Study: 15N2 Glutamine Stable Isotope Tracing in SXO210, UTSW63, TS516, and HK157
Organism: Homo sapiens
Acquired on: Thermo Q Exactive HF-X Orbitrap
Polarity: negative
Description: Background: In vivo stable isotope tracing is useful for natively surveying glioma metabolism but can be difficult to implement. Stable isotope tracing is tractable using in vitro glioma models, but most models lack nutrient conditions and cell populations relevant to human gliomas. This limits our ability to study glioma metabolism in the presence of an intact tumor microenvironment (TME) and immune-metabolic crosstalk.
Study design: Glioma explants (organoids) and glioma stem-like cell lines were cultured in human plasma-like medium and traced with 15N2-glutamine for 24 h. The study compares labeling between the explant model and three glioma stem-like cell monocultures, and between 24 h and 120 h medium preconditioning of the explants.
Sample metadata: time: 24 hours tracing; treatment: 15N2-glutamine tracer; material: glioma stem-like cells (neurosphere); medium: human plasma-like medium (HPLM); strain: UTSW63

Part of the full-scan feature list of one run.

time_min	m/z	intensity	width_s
2.74	186.933	7.1e4	39
2.74	154.936	5.3e4	61
2.74	74.962	5.2e4	30
2.74	240.016	4.8e4	114
2.74	110.981	4.1e4	15
2.74	110.036	4.0e4	61
2.74	79.957	3.6e4	16
2.74	222.053	3.4e4	15
2.76	192.957	2.5e5	93
2.76	220.887	1.3e5	88
2.76	77.014	5.1e4	35
2.76	163.971	4.6e4	58
2.76	180.926	3.8e4	28
2.76	168.994	3.3e4	16
2.76	230.913	3.2e4	44
2.78	124.973	2.0e5	19
2.78	211.965	1.9e5	20
2.78	194.937	9.9e4	61
2.78	107.996	3.7e4	12
2.78	812.544	3.7e4	12
2.78	218.030	3.3e4	28
2.80	215.032	7.8e4	64
2.80	160.949	7.7e4	59
2.80	136.969	6.1e4	34
2.80	174.964	5.9e4	20
2.80	156.008	5.9e4	39
2.80	109.026	5.6e4	22
2.80	117.955	4.2e4	7
2.80	385.114	4.0e4	12
2.80	298.156	3.9e4	44
2.80	212.011	3.8e4	14
2.80	187.061	3.5e4	15
2.80	110.024	3.5e4	30
2.82	96.977	2.8e5	36
2.82	184.938	1.3e5	157
2.82	103.921	9.8e4	9
2.82	137.991	6.8e4	84
2.82	136.044	6.2e4	22
2.82	142.929	4.7e4	49
2.82	393.060	4.0e4	46
